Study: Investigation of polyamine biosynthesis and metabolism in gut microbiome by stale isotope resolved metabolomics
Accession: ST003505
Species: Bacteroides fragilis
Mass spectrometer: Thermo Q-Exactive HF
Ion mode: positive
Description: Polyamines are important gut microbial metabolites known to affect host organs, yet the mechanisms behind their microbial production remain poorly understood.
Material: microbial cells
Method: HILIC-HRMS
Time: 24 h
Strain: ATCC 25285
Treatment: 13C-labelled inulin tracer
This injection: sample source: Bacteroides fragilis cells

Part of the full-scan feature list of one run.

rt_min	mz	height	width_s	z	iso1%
11.78	90.0554	4.8e5	11	-	-
11.81	474.7040	2.7e5	16	-	-
11.81	766.4070	2.6e5	17	-	-
11.83	74.0970	3.5e5	16	-	-
11.83	59.0611	2.9e6	5	-	-
11.87	482.2095	8.9e5	20	-	-
11.87	335.1556	8.1e5	20	1	12
11.87	241.6084	3.5e5	21	2	23
11.87	377.1300	3.0e5	14	-	-
11.87	766.5073	2.7e5	3	-	-
11.87	349.1341	2.5e5	23	-	-
11.88	246.1810	2.8e6	20	1	14
11.88	159.1491	9.3e5	21	-	-
11.88	130.0975	5.1e5	12	-	-
11.89	233.1242	1.0e6	17	-	-
11.89	131.0815	6.2e5	15	1	8
11.90	59.0611	2.8e6	5	-	-
11.91	766.0060	3.3e5	4	-	-
11.91	766.1064	2.7e5	22	-	-
11.96	130.0975	4.8e5	20	-	-
11.97	131.0815	6.3e5	4	-	-
11.98	59.0611	3.1e6	8	-	-
11.98	74.0970	3.6e5	5	-	-
11.99	114.0915	7.9e5	66	-	-
11.99	90.0553	4.4e5	9	-	-
11.99	263.0803	3.6e5	12	1	11
11.99	279.1588	6.4e5	344	-	-
11.99	260.1422	3.5e5	22	-	-
11.99	366.3726	2.6e5	221	-	-
12.00	499.2238	5.0e5	18	-	-
12.00	128.0706	2.9e5	13	-	-
12.03	84.0812	3.6e5	13	-	-
12.05	187.0000	4.6e5	18	-	-
12.05	84.0813	3.8e5	17	-	-
12.06	262.1393	4.6e5	15	-	-
12.06	766.2059	2.8e5	9	-	-
12.10	131.0815	6.9e5	27	-	-
12.11	290.1455	1.6e6	14	1	9
12.11	309.1651	1.1e6	22	-	-
12.11	259.0922	5.1e5	15	-	-
12.11	289.1544	5.0e5	26	-	-
12.11	395.1776	2.7e5	16	-	-
12.12	128.0706	4.2e5	7	1	8
12.16	90.0554	4.0e5	4	-	-
12.17	304.1611	5.8e5	11	1	15
12.18	148.0967	1.5e6	27	-	-
12.18	89.0424	6.7e5	13	-	-
12.18	128.0706	4.7e5	10	-	-
12.18	103.1314	4.3e5	96	-	-
12.19	149.0232	2.7e5	287	-	-
12.21	59.0611	3.0e6	8	-	-
12.21	263.0871	1.1e6	12	1	11
12.21	106.0687	7.6e5	15	-	-
12.21	89.0424	6.9e5	7	1	7
12.21	229.1737	3.9e5	17	-	-
12.21	74.0970	3.7e5	12	-	-
12.22	213.0983	1.1e6	263	1	7
12.30	114.0915	7.4e5	3	-	-
12.33	128.0706	3.4e5	19	-	-
12.34	84.0812	2.8e5	27	-	-
12.35	310.3099	5.5e5	326	-	-
12.36	114.0915	7.6e5	8	-	-
12.36	248.0761	4.8e5	13	-	-
12.36	89.0713	9.0e5	5	-	-
12.38	59.0611	3.1e6	5	-	-
12.38	168.9895	6.0e5	13	-	-
12.40	89.0713	1.1e6	1	-	-
12.40	192.0500	2.8e5	14	-	-
12.41	241.1543	6.2e5	29	-	-
12.41	476.1867	5.9e5	11	1	24
12.43	340.3477	5.3e5	199	-	-
12.43	137.1072	2.7e5	53	-	-
12.44	89.0713	1.8e6	4	-	-
12.44	355.3677	1.4e6	315	1	25
12.44	131.0814	6.2e5	3	-	-
12.44	354.1792	2.4e5	14	-	-
12.47	403.2321	3.6e5	541	-	-
12.48	214.0906	6.8e5	196	-	-
12.48	239.1386	6.6e5	283	-	-
12.49	89.0713	2.5e6	3	-	-
12.50	216.6316	3.5e5	14	-	-
12.50	185.1072	2.8e5	32	1	18
12.52	228.1613	2.7e5	24	-	-
12.52	130.0975	2.4e5	16	-	-
12.53	188.1153	8.1e5	15	-	-
12.53	131.0814	6.8e5	5	-	-
12.53	209.1282	5.9e5	23	1	14
12.53	227.1518	4.2e5	24	-	-
12.54	72.0450	4.8e5	17	-	-
12.56	89.0713	2.9e6	7	-	-
12.56	273.1262	2.9e5	19	-	-
12.59	257.1529	3.4e5	107	1	14
12.61	89.0714	2.8e6	7	1	4
12.70	145.1334	9.9e5	20	-	-
12.70	438.1833	3.8e5	21	1	23
12.73	276.1703	8.5e5	28	1	18
12.73	90.0553	4.5e5	5	-	-
12.73	121.0648	4.3e5	4	-	-
12.76	90.0554	4.3e5	3	-	-
12.80	383.7190	1.7e6	25	2	40
